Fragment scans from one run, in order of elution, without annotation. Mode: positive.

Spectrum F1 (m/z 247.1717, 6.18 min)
BEGIN PEAKS
99.0053 Th, 10
124.0648 Th, 6
124.0868 Th, 100
130.9890 Th, 5
148.0898 Th, 27
165.1041 Th, 9
189.1078 Th, 5
193.1211 Th, 8
206.1447 Th, 5
233.8896 Th, 9
END PEAKS

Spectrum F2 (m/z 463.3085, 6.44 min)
BEGIN PEAKS
98.9735 Th, 66
143.0905 Th, 75
264.9545 Th, 84
276.8548 Th, 91
378.2055 Th, 56
389.1251 Th, 72
401.2015 Th, 100
439.8383 Th, 69
461.2690 Th, 94
END PEAKS

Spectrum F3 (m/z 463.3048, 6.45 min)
BEGIN PEAKS
144.0868 Th, 8
164.9226 Th, 8
311.2885 Th, 6
334.1763 Th, 9
350.8437 Th, 7
377.1883 Th, 5
383.1355 Th, 8
398.9377 Th, 8
399.3519 Th, 7
405.2746 Th, 10
407.0996 Th, 14
463.3049 Th, 100
END PEAKS

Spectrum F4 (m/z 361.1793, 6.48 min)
BEGIN PEAKS
85.1010 Th, 7
107.0865 Th, 5
115.9602 Th, 3
143.0704 Th, 6
200.0758 Th, 5
243.1777 Th, 5
251.2320 Th, 6
278.8376 Th, 4
290.8691 Th, 4
314.9958 Th, 4
325.2581 Th, 3
341.2635 Th, 6
349.0095 Th, 10
359.2864 Th, 3
361.1790 Th, 100
END PEAKS

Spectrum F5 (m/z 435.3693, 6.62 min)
BEGIN PEAKS
79.0491 Th, 8
98.9845 Th, 100
119.0703 Th, 9
135.0873 Th, 10
142.1647 Th, 12
177.1649 Th, 7
183.0289 Th, 7
194.1994 Th, 7
198.9885 Th, 5
261.1624 Th, 6
270.0403 Th, 7
282.9010 Th, 6
350.3019 Th, 8
355.1480 Th, 6
373.2249 Th, 5
420.2549 Th, 5
421.3432 Th, 17
433.1818 Th, 5
433.3224 Th, 5
END PEAKS

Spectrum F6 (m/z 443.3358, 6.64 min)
BEGIN PEAKS
93.0735 Th, 9
137.0681 Th, 13
176.0753 Th, 7
218.9521 Th, 6
228.0082 Th, 9
237.1187 Th, 7
284.8602 Th, 8
441.3339 Th, 10
443.3342 Th, 100
END PEAKS

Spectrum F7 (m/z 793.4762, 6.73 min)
BEGIN PEAKS
80.9491 Th, 38
128.9506 Th, 36
133.0892 Th, 41
191.0117 Th, 35
203.0270 Th, 36
345.1852 Th, 41
406.2027 Th, 45
415.1747 Th, 38
463.0354 Th, 33
479.9899 Th, 33
496.3226 Th, 41
536.5327 Th, 33
612.5536 Th, 32
648.4644 Th, 38
669.2629 Th, 39
689.4345 Th, 36
744.0223 Th, 32
747.4841 Th, 100
748.4916 Th, 33
748.5305 Th, 72
783.9738 Th, 38
790.5702 Th, 84
END PEAKS

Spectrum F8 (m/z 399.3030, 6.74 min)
BEGIN PEAKS
82.9470 Th, 75
128.9567 Th, 47
132.9744 Th, 72
219.2106 Th, 100
233.9339 Th, 86
247.9289 Th, 61
254.0686 Th, 47
274.0204 Th, 69
330.8437 Th, 75
337.2330 Th, 50
359.0035 Th, 81
377.0016 Th, 81
397.4328 Th, 89
END PEAKS

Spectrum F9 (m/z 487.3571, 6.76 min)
BEGIN PEAKS
107.0836 Th, 6
165.0910 Th, 10
169.1022 Th, 6
218.1700 Th, 5
248.1001 Th, 5
274.0273 Th, 4
285.1803 Th, 4
350.1988 Th, 5
407.9719 Th, 6
413.1379 Th, 5
478.7144 Th, 4
485.3698 Th, 6
487.3596 Th, 100
END PEAKS

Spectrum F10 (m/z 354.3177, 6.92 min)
BEGIN PEAKS
75.0192 Th, 25
101.0438 Th, 32
111.0656 Th, 28
113.0783 Th, 29
115.0750 Th, 48
167.1055 Th, 33
177.0103 Th, 59
186.8805 Th, 25
213.8856 Th, 25
233.1534 Th, 31
258.8689 Th, 24
272.1465 Th, 35
272.8334 Th, 36
287.9171 Th, 27
295.1551 Th, 29
313.2903 Th, 35
329.9627 Th, 21
331.2981 Th, 99
331.8878 Th, 25
332.3088 Th, 75
333.3210 Th, 36
354.3213 Th, 100
END PEAKS

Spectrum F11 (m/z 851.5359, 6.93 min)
BEGIN PEAKS
99.0489 Th, 10
142.0265 Th, 8
266.2830 Th, 8
299.2628 Th, 20
300.2692 Th, 13
315.1463 Th, 7
351.2025 Th, 8
404.8970 Th, 10
415.2176 Th, 7
509.0153 Th, 8
516.2183 Th, 8
591.5663 Th, 9
668.3707 Th, 8
736.9265 Th, 7
745.6779 Th, 8
769.9162 Th, 7
808.5309 Th, 8
829.4858 Th, 7
847.5859 Th, 21
849.4693 Th, 9
849.5502 Th, 10
851.5413 Th, 100
END PEAKS

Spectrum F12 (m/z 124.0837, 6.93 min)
BEGIN PEAKS
81.0694 Th, 6
99.9466 Th, 5
124.0873 Th, 100
END PEAKS

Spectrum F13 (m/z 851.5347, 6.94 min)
BEGIN PEAKS
121.0691 Th, 9
199.1509 Th, 8
212.1059 Th, 11
299.2559 Th, 27
302.0677 Th, 11
330.9952 Th, 9
399.8175 Th, 7
428.8380 Th, 10
522.5143 Th, 10
539.9009 Th, 8
562.7660 Th, 9
589.5107 Th, 14
590.5181 Th, 8
625.3007 Th, 8
747.4608 Th, 7
747.5043 Th, 13
758.4991 Th, 9
805.4492 Th, 9
805.5496 Th, 19
806.5354 Th, 11
848.5884 Th, 19
851.5311 Th, 100
END PEAKS

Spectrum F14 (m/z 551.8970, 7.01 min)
BEGIN PEAKS
102.0985 Th, 46
117.0932 Th, 100
175.1355 Th, 43
186.1245 Th, 55
216.1521 Th, 57
242.2757 Th, 32
269.9459 Th, 54
273.1895 Th, 57
299.0584 Th, 34
330.9815 Th, 29
373.1971 Th, 43
399.2488 Th, 41
404.7478 Th, 46
435.1811 Th, 46
456.4576 Th, 48
477.2812 Th, 34
486.8176 Th, 41
487.3212 Th, 30
503.0784 Th, 38
532.7814 Th, 41
540.4014 Th, 52
543.9211 Th, 29
END PEAKS

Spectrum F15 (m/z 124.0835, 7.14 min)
BEGIN PEAKS
113.9636 Th, 100
END PEAKS

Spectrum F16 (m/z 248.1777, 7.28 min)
BEGIN PEAKS
124.0861 Th, 100
148.0866 Th, 13
149.0799 Th, 6
189.1157 Th, 14
206.1401 Th, 15
END PEAKS

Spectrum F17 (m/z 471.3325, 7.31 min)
BEGIN PEAKS
87.0451 Th, 6
121.0156 Th, 7
151.0683 Th, 8
197.1227 Th, 6
228.2033 Th, 5
299.2565 Th, 5
304.2619 Th, 7
309.2173 Th, 5
431.2970 Th, 7
467.8435 Th, 8
468.2263 Th, 7
469.3719 Th, 10
471.3310 Th, 100
END PEAKS

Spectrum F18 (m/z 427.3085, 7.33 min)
BEGIN PEAKS
117.0887 Th, 7
163.1105 Th, 6
183.1530 Th, 6
236.9998 Th, 5
321.8199 Th, 5
329.3091 Th, 4
416.3775 Th, 4
422.9157 Th, 4
425.1835 Th, 6
425.2788 Th, 4
425.8046 Th, 6
427.3023 Th, 100
END PEAKS

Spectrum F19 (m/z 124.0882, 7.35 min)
BEGIN PEAKS
108.0640 Th, 4
124.0872 Th, 100
END PEAKS

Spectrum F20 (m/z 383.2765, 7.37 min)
BEGIN PEAKS
99.0465 Th, 6
171.1315 Th, 8
185.1217 Th, 4
203.1198 Th, 8
235.1827 Th, 4
360.3383 Th, 6
364.3313 Th, 7
367.3530 Th, 6
375.8978 Th, 4
381.2300 Th, 6
383.2764 Th, 100
END PEAKS

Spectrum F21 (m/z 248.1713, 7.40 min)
BEGIN PEAKS
124.0872 Th, 100
125.0958 Th, 10
126.1292 Th, 5
148.0699 Th, 5
148.0910 Th, 15
165.1160 Th, 21
166.0934 Th, 6
173.0227 Th, 9
228.2863 Th, 7
232.1227 Th, 13
END PEAKS

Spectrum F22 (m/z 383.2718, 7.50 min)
BEGIN PEAKS
109.0992 Th, 78
196.1358 Th, 69
289.1773 Th, 100
304.3505 Th, 81
338.3446 Th, 63
359.8043 Th, 94
381.3306 Th, 75
END PEAKS

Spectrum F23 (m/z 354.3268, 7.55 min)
BEGIN PEAKS
75.0282 Th, 17
95.0866 Th, 7
103.0582 Th, 7
109.1285 Th, 9
113.0764 Th, 13
117.0730 Th, 13
127.0934 Th, 7
131.0891 Th, 26
145.1116 Th, 9
147.0815 Th, 8
148.0850 Th, 7
157.1097 Th, 8
167.1060 Th, 7
181.1613 Th, 8
185.1534 Th, 9
211.1451 Th, 7
215.1700 Th, 7
313.2940 Th, 24
315.2855 Th, 10
331.3037 Th, 100
332.3058 Th, 17
349.3116 Th, 18
END PEAKS

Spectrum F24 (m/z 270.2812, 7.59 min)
BEGIN PEAKS
139.0749 Th, 7
205.1344 Th, 7
224.1080 Th, 4
270.2780 Th, 100
END PEAKS

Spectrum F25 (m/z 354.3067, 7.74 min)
BEGIN PEAKS
75.0267 Th, 10
77.0056 Th, 24
85.0494 Th, 9
95.0150 Th, 16
97.1012 Th, 7
99.0629 Th, 7
113.0777 Th, 7
117.0765 Th, 20
123.0840 Th, 11
127.0954 Th, 10
131.0921 Th, 20
149.1010 Th, 11
153.0983 Th, 8
153.1588 Th, 7
177.1093 Th, 9
230.1403 Th, 10
232.2231 Th, 7
313.2913 Th, 53
314.3059 Th, 11
331.3030 Th, 100
332.3088 Th, 25
349.3229 Th, 12
END PEAKS

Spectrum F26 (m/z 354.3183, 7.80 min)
BEGIN PEAKS
77.0057 Th, 20
95.0204 Th, 12
100.1246 Th, 7
117.0717 Th, 7
121.0644 Th, 8
157.1106 Th, 8
164.1142 Th, 9
185.9601 Th, 12
189.1273 Th, 6
233.1150 Th, 6
245.2211 Th, 8
313.2897 Th, 20
327.2120 Th, 7
330.3648 Th, 7
331.3007 Th, 100
332.3077 Th, 21
332.8908 Th, 6
333.3175 Th, 13
334.2040 Th, 7
338.3401 Th, 7
349.3140 Th, 10
354.3200 Th, 38
END PEAKS

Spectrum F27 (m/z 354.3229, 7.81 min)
BEGIN PEAKS
77.0079 Th, 12
125.0892 Th, 11
127.0594 Th, 12
131.0855 Th, 23
139.0821 Th, 11
165.0910 Th, 9
193.0773 Th, 9
206.9030 Th, 11
215.1796 Th, 10
253.2996 Th, 12
267.2441 Th, 9
296.2892 Th, 10
306.0716 Th, 9
311.2824 Th, 10
313.2881 Th, 22
314.2893 Th, 11
330.1384 Th, 14
331.3045 Th, 100
332.3006 Th, 26
349.3247 Th, 16
351.3189 Th, 11
354.3206 Th, 36
END PEAKS

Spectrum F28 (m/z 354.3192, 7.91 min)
BEGIN PEAKS
75.0255 Th, 9
77.0072 Th, 18
79.0205 Th, 10
99.0637 Th, 9
104.9206 Th, 9
105.0692 Th, 12
113.0748 Th, 9
117.0752 Th, 20
128.0973 Th, 10
131.0929 Th, 10
135.0904 Th, 14
163.1166 Th, 10
202.1422 Th, 8
243.1901 Th, 10
253.8493 Th, 9
254.2229 Th, 13
275.1965 Th, 8
313.2989 Th, 37
314.2904 Th, 13
331.3028 Th, 100
332.3159 Th, 15
351.3143 Th, 9
END PEAKS

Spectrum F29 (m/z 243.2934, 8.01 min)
BEGIN PEAKS
85.1033 Th, 100
99.1243 Th, 28
134.0697 Th, 13
185.0833 Th, 15
211.9037 Th, 13
243.2912 Th, 100
END PEAKS

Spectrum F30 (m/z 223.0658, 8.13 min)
BEGIN PEAKS
155.9731 Th, 39
190.9966 Th, 29
192.0006 Th, 21
193.9936 Th, 16
198.0115 Th, 28
200.9725 Th, 77
201.9742 Th, 24
207.0352 Th, 36
209.0100 Th, 15
211.0043 Th, 20
223.0658 Th, 100
END PEAKS

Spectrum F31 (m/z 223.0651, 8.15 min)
BEGIN PEAKS
132.9583 Th, 46
140.0581 Th, 37
155.9768 Th, 40
174.9917 Th, 35
182.9539 Th, 46
200.9662 Th, 60
207.0023 Th, 34
207.0333 Th, 28
209.0087 Th, 100
END PEAKS

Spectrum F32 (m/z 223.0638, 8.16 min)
BEGIN PEAKS
137.9764 Th, 68
141.9408 Th, 40
146.9914 Th, 60
155.9754 Th, 100
159.9482 Th, 49
177.9538 Th, 49
191.0033 Th, 83
200.9761 Th, 100
206.1941 Th, 55
207.0331 Th, 74
209.0098 Th, 47
214.9884 Th, 40
END PEAKS

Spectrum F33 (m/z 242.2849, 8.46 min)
BEGIN PEAKS
85.1026 Th, 17
99.1163 Th, 5
153.0428 Th, 2
183.0727 Th, 2
242.2858 Th, 100
END PEAKS

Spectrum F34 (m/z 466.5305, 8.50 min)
BEGIN PEAKS
98.9860 Th, 29
147.1168 Th, 7
175.1413 Th, 5
193.0807 Th, 6
205.0889 Th, 9
208.0615 Th, 7
225.0628 Th, 6
227.0368 Th, 6
239.1468 Th, 10
303.1502 Th, 6
338.3394 Th, 10
344.0993 Th, 7
384.7472 Th, 7
422.3585 Th, 6
423.3456 Th, 6
424.0471 Th, 8
447.2738 Th, 6
464.3136 Th, 8
466.5322 Th, 100
END PEAKS

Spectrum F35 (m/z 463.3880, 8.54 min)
BEGIN PEAKS
98.9840 Th, 100
116.9960 Th, 21
120.0849 Th, 6
163.1490 Th, 6
170.1162 Th, 6
189.1161 Th, 7
199.0748 Th, 5
225.0400 Th, 6
226.0497 Th, 6
237.9758 Th, 9
261.0651 Th, 6
262.9633 Th, 6
263.2445 Th, 5
266.9755 Th, 6
281.2152 Th, 8
299.0727 Th, 8
321.1719 Th, 7
341.2879 Th, 13
345.1805 Th, 7
380.2356 Th, 5
402.2162 Th, 6
461.3599 Th, 5
END PEAKS

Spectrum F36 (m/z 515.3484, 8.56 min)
BEGIN PEAKS
83.0608 Th, 8
85.0985 Th, 8
117.0942 Th, 11
138.0976 Th, 11
157.1069 Th, 9
158.9516 Th, 9
175.1522 Th, 15
190.9027 Th, 8
195.1315 Th, 11
199.1531 Th, 9
203.0956 Th, 12
221.0080 Th, 10
233.2383 Th, 7
273.1871 Th, 10
283.2611 Th, 10
284.3008 Th, 8
291.8232 Th, 8
512.5034 Th, 35
513.4095 Th, 8
513.4352 Th, 9
513.4927 Th, 12
515.3541 Th, 100
END PEAKS

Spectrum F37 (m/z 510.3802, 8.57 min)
BEGIN PEAKS
133.0888 Th, 8
146.1158 Th, 8
155.0132 Th, 7
166.1309 Th, 8
175.1338 Th, 20
215.1645 Th, 8
219.0916 Th, 9
256.2635 Th, 15
275.2000 Th, 11
282.3011 Th, 8
283.2661 Th, 10
284.2657 Th, 9
295.0016 Th, 7
326.3362 Th, 8
327.3161 Th, 7
337.2061 Th, 8
338.2953 Th, 5
507.3067 Th, 15
508.3280 Th, 5
508.3834 Th, 11
508.5438 Th, 100
END PEAKS

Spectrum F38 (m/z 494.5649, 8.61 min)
BEGIN PEAKS
98.9854 Th, 46
116.9954 Th, 10
139.1518 Th, 8
155.0755 Th, 8
189.1339 Th, 5
218.8773 Th, 7
229.0552 Th, 7
234.9759 Th, 7
258.1091 Th, 6
267.1740 Th, 20
283.1775 Th, 8
299.9533 Th, 9
339.1420 Th, 12
354.2195 Th, 8
447.2300 Th, 17
457.3427 Th, 16
466.3617 Th, 10
491.2909 Th, 12
492.4961 Th, 7
494.5699 Th, 100
END PEAKS

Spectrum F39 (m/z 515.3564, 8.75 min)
BEGIN PEAKS
152.0550 Th, 8
184.0532 Th, 11
190.9016 Th, 7
200.1204 Th, 12
207.9307 Th, 9
240.2675 Th, 7
256.2683 Th, 25
268.1777 Th, 6
283.2605 Th, 20
287.2213 Th, 15
311.1460 Th, 8
311.2922 Th, 10
317.3248 Th, 6
411.3312 Th, 7
509.2574 Th, 7
512.4216 Th, 6
512.5019 Th, 21
513.3724 Th, 7
513.4158 Th, 5
513.4598 Th, 8
513.5107 Th, 6
515.3546 Th, 100
END PEAKS

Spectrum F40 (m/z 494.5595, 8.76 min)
BEGIN PEAKS
98.9844 Th, 25
100.9893 Th, 6
109.1055 Th, 7
120.0838 Th, 7
157.1254 Th, 5
258.2300 Th, 6
283.1711 Th, 8
301.2904 Th, 5
325.3316 Th, 6
348.2486 Th, 8
391.1935 Th, 6
391.2393 Th, 6
433.2178 Th, 5
435.3638 Th, 8
437.2111 Th, 5
442.3452 Th, 5
446.3117 Th, 8
475.4504 Th, 5
491.8840 Th, 5
492.2995 Th, 10
492.5022 Th, 6
494.5664 Th, 100
END PEAKS

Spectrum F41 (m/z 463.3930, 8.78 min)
BEGIN PEAKS
98.9848 Th, 100
124.0471 Th, 12
126.0187 Th, 11
142.1703 Th, 6
224.0688 Th, 8
236.0726 Th, 9
244.1074 Th, 9
265.2084 Th, 7
283.1763 Th, 8
292.0863 Th, 7
323.0826 Th, 7
324.1644 Th, 9
372.2628 Th, 6
460.4286 Th, 5
461.2239 Th, 9
END PEAKS

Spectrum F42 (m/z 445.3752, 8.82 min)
BEGIN PEAKS
117.0918 Th, 17
145.1008 Th, 18
148.1260 Th, 17
149.1026 Th, 18
159.1351 Th, 16
166.0997 Th, 26
177.0856 Th, 22
177.1669 Th, 21
223.0644 Th, 16
239.1791 Th, 17
252.8749 Th, 15
270.2842 Th, 18
307.3096 Th, 17
341.1981 Th, 38
342.0215 Th, 32
400.2294 Th, 24
410.3589 Th, 29
425.3176 Th, 20
430.0807 Th, 21
441.0895 Th, 25
442.3109 Th, 16
443.3159 Th, 100
END PEAKS

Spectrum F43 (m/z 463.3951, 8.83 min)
BEGIN PEAKS
98.9850 Th, 100
101.0600 Th, 7
116.9959 Th, 14
137.1269 Th, 5
143.0871 Th, 7
195.0754 Th, 6
223.0490 Th, 4
226.0553 Th, 6
239.1505 Th, 4
267.1718 Th, 4
286.0070 Th, 4
298.0794 Th, 5
327.2018 Th, 5
365.8411 Th, 4
401.3779 Th, 4
443.3824 Th, 3
445.3723 Th, 4
END PEAKS

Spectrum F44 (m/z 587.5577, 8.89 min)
BEGIN PEAKS
99.0795 Th, 8
142.1124 Th, 9
151.0750 Th, 6
166.1287 Th, 9
177.1590 Th, 10
199.0981 Th, 7
229.1059 Th, 9
243.9354 Th, 10
267.9440 Th, 9
309.9464 Th, 8
315.1433 Th, 10
355.1377 Th, 11
370.3152 Th, 8
414.9879 Th, 9
432.3620 Th, 7
449.2945 Th, 16
530.8500 Th, 7
558.0192 Th, 21
566.5182 Th, 6
583.7255 Th, 13
585.4400 Th, 11
587.5493 Th, 100
END PEAKS

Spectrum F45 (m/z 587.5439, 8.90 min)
BEGIN PEAKS
81.0329 Th, 7
99.0814 Th, 5
110.0768 Th, 8
186.0836 Th, 7
226.9271 Th, 6
244.1832 Th, 5
265.9441 Th, 5
281.1187 Th, 5
295.0968 Th, 6
309.9662 Th, 10
312.3041 Th, 5
316.2575 Th, 5
379.8335 Th, 8
475.9844 Th, 7
548.9793 Th, 6
558.0221 Th, 17
559.0204 Th, 8
562.8669 Th, 5
584.9255 Th, 7
585.3890 Th, 5
585.9069 Th, 5
587.5473 Th, 100
END PEAKS

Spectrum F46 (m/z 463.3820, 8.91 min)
BEGIN PEAKS
85.1062 Th, 9
98.9836 Th, 100
99.1180 Th, 9
107.0820 Th, 12
116.9991 Th, 7
123.1155 Th, 8
133.0923 Th, 9
163.1515 Th, 6
164.9290 Th, 11
206.1330 Th, 7
207.0335 Th, 9
208.0301 Th, 9
209.0114 Th, 5
224.0650 Th, 11
297.0947 Th, 22
297.7992 Th, 8
383.3353 Th, 10
403.2093 Th, 10
405.2193 Th, 9
445.0838 Th, 6
461.4418 Th, 7
END PEAKS

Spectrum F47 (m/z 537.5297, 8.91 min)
BEGIN PEAKS
87.0405 Th, 11
137.1112 Th, 11
161.0731 Th, 8
198.9071 Th, 12
223.0522 Th, 9
225.0507 Th, 9
253.0404 Th, 15
262.8275 Th, 8
282.2802 Th, 100
283.0312 Th, 9
283.2794 Th, 18
299.3050 Th, 19
300.3297 Th, 10
304.0077 Th, 9
343.3165 Th, 12
365.1695 Th, 11
383.1721 Th, 9
421.2290 Th, 12
477.2981 Th, 18
482.2419 Th, 10
534.2989 Th, 10
537.5302 Th, 83
END PEAKS

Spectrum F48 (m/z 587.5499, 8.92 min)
BEGIN PEAKS
87.0431 Th, 16
124.0928 Th, 15
127.0540 Th, 6
131.0903 Th, 9
151.1491 Th, 8
157.1216 Th, 7
167.9917 Th, 8
171.1212 Th, 8
190.9053 Th, 8
258.1650 Th, 9
289.9433 Th, 6
312.3295 Th, 7
416.2055 Th, 6
445.2743 Th, 8
477.2465 Th, 11
487.7847 Th, 10
558.0029 Th, 9
562.7650 Th, 7
581.1030 Th, 6
584.4791 Th, 7
584.5175 Th, 7
587.5522 Th, 100
END PEAKS

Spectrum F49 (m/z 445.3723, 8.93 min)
BEGIN PEAKS
83.0855 Th, 39
109.0999 Th, 24
125.0943 Th, 13
133.0846 Th, 21
139.0738 Th, 18
164.1524 Th, 16
177.0884 Th, 13
189.1271 Th, 15
202.0976 Th, 17
235.1134 Th, 18
235.1456 Th, 18
257.1544 Th, 14
273.0187 Th, 18
285.2391 Th, 14
289.2827 Th, 18
341.2056 Th, 16
344.9674 Th, 16
399.2206 Th, 20
400.2251 Th, 22
417.3897 Th, 30
426.3615 Th, 15
443.3315 Th, 100
END PEAKS

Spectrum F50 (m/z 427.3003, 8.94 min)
BEGIN PEAKS
81.0726 Th, 9
125.0926 Th, 7
129.0914 Th, 9
133.0863 Th, 10
135.0844 Th, 10
152.0840 Th, 8
165.0993 Th, 9
167.0614 Th, 7
177.0555 Th, 6
189.0872 Th, 8
205.1185 Th, 6
239.1035 Th, 6
285.1685 Th, 9
337.2899 Th, 6
369.3296 Th, 6
389.0381 Th, 10
425.3677 Th, 7
427.3019 Th, 100
END PEAKS

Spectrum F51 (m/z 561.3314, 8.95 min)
BEGIN PEAKS
87.0461 Th, 4
124.0894 Th, 6
157.1053 Th, 3
281.2927 Th, 17
282.2020 Th, 4
282.2813 Th, 100
299.3070 Th, 12
309.3266 Th, 15
310.3111 Th, 83
311.3167 Th, 7
327.3406 Th, 10
559.3850 Th, 28
561.3281 Th, 24
END PEAKS

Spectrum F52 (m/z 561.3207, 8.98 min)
BEGIN PEAKS
142.9465 Th, 3
281.2990 Th, 8
282.2803 Th, 92
283.2899 Th, 4
299.3068 Th, 11
309.3267 Th, 14
310.3118 Th, 100
311.3152 Th, 5
327.3378 Th, 11
515.3130 Th, 3
559.3781 Th, 20
561.3224 Th, 24
END PEAKS

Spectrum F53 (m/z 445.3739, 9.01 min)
BEGIN PEAKS
124.0144 Th, 25
136.0710 Th, 52
139.0740 Th, 67
149.1334 Th, 30
151.0764 Th, 34
151.1471 Th, 35
159.1258 Th, 42
165.0561 Th, 34
177.1651 Th, 25
205.1802 Th, 52
211.1530 Th, 52
227.1447 Th, 24
231.1404 Th, 32
267.1971 Th, 33
289.3005 Th, 24
308.8218 Th, 23
330.0265 Th, 23
399.2380 Th, 100
417.3904 Th, 28
443.3319 Th, 94
443.4663 Th, 37
445.3675 Th, 43
END PEAKS

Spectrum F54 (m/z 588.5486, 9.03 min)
BEGIN PEAKS
81.0622 Th, 7
89.0686 Th, 8
117.0872 Th, 6
124.0908 Th, 22
133.0965 Th, 6
159.9703 Th, 9
185.1182 Th, 9
200.1279 Th, 8
221.1424 Th, 8
227.9221 Th, 6
233.1827 Th, 7
264.1573 Th, 8
297.1974 Th, 6
417.9308 Th, 6
425.1626 Th, 6
429.4312 Th, 8
533.3452 Th, 6
558.0190 Th, 23
575.0564 Th, 6
586.0449 Th, 18
586.4957 Th, 7
588.5478 Th, 100
END PEAKS

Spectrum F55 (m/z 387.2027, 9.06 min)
BEGIN PEAKS
152.1187 Th, 29
167.0345 Th, 14
223.0618 Th, 33
224.0678 Th, 29
225.0322 Th, 23
283.1480 Th, 29
317.9596 Th, 21
322.8151 Th, 17
335.7560 Th, 21
338.3190 Th, 23
339.3445 Th, 28
341.1815 Th, 19
371.2163 Th, 21
385.0748 Th, 21
385.1891 Th, 18
385.2575 Th, 100
385.2981 Th, 22
END PEAKS

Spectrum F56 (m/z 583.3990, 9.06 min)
BEGIN PEAKS
76.0749 Th, 36
99.0811 Th, 33
100.0435 Th, 31
117.0911 Th, 100
147.1141 Th, 37
157.1002 Th, 48
175.1270 Th, 34
187.1136 Th, 41
233.1753 Th, 48
248.1611 Th, 33
280.2100 Th, 39
282.2886 Th, 38
282.8230 Th, 36
310.3154 Th, 33
312.3371 Th, 33
326.2773 Th, 46
389.2508 Th, 36
409.2623 Th, 34
565.5942 Th, 38
580.5839 Th, 49
581.3243 Th, 38
581.5558 Th, 78
END PEAKS

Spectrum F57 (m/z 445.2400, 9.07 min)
BEGIN PEAKS
137.1335 Th, 9
140.0473 Th, 10
190.1214 Th, 12
215.1563 Th, 8
225.0479 Th, 11
232.2202 Th, 8
249.1913 Th, 12
275.1894 Th, 6
342.2004 Th, 9
360.0313 Th, 6
362.1156 Th, 9
429.0527 Th, 6
429.0870 Th, 6
443.3016 Th, 28
443.3411 Th, 42
445.2371 Th, 100
END PEAKS

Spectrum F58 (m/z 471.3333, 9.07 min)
BEGIN PEAKS
100.0374 Th, 8
175.1511 Th, 7
177.1073 Th, 10
215.1466 Th, 6
243.1291 Th, 5
289.1969 Th, 7
353.1623 Th, 6
403.4335 Th, 7
411.2245 Th, 5
453.3086 Th, 7
468.5467 Th, 5
469.2890 Th, 7
469.4401 Th, 7
471.3326 Th, 100
END PEAKS

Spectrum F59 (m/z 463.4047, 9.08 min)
BEGIN PEAKS
98.9847 Th, 100
107.0817 Th, 5
116.9930 Th, 3
178.0317 Th, 4
181.1733 Th, 3
203.1893 Th, 5
213.0075 Th, 3
226.0888 Th, 4
270.3162 Th, 5
282.0596 Th, 6
294.1058 Th, 4
297.0876 Th, 4
311.2981 Th, 3
318.0876 Th, 3
355.0635 Th, 4
356.0345 Th, 3
371.0888 Th, 4
460.3031 Th, 4
END PEAKS

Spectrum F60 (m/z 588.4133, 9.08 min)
BEGIN PEAKS
117.0942 Th, 84
133.1051 Th, 46
156.1062 Th, 41
160.0816 Th, 36
173.1280 Th, 45
246.9338 Th, 37
247.8249 Th, 46
280.2672 Th, 34
291.9246 Th, 33
310.3127 Th, 60
338.1132 Th, 54
348.0057 Th, 31
373.9725 Th, 31
391.9626 Th, 35
485.3472 Th, 41
544.9755 Th, 40
558.0123 Th, 100
567.8687 Th, 37
569.4443 Th, 33
585.3459 Th, 34
585.8859 Th, 36
586.0439 Th, 78
END PEAKS

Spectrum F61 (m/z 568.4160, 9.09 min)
BEGIN PEAKS
87.0449 Th, 3
117.0916 Th, 5
175.1343 Th, 6
281.2946 Th, 19
282.2812 Th, 79
283.2823 Th, 13
299.3057 Th, 23
300.3064 Th, 3
309.3263 Th, 17
310.3115 Th, 81
311.3138 Th, 18
327.3382 Th, 22
328.3439 Th, 4
565.5674 Th, 100
566.5700 Th, 56
END PEAKS

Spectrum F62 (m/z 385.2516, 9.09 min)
BEGIN PEAKS
87.0431 Th, 30
96.0902 Th, 25
133.0365 Th, 54
175.0602 Th, 29
238.8763 Th, 30
243.1438 Th, 33
243.2066 Th, 37
321.3195 Th, 36
338.3459 Th, 38
339.3336 Th, 28
341.1924 Th, 74
351.2188 Th, 37
359.0226 Th, 47
383.2853 Th, 100
383.3159 Th, 74
385.2515 Th, 95
END PEAKS

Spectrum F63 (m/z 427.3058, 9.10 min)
BEGIN PEAKS
90.9803 Th, 11
105.0675 Th, 10
113.0612 Th, 7
133.0879 Th, 6
165.0571 Th, 6
180.1153 Th, 10
195.1594 Th, 5
206.1552 Th, 7
219.1378 Th, 5
231.1210 Th, 5
233.1553 Th, 4
336.0344 Th, 7
343.9988 Th, 6
388.2920 Th, 5
391.3083 Th, 5
425.4111 Th, 10
425.4876 Th, 5
427.3014 Th, 100
END PEAKS

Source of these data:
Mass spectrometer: maXis
Study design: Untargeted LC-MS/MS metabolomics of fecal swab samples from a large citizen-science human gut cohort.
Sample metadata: run type: blank
Study: AmericanGut3K dataset
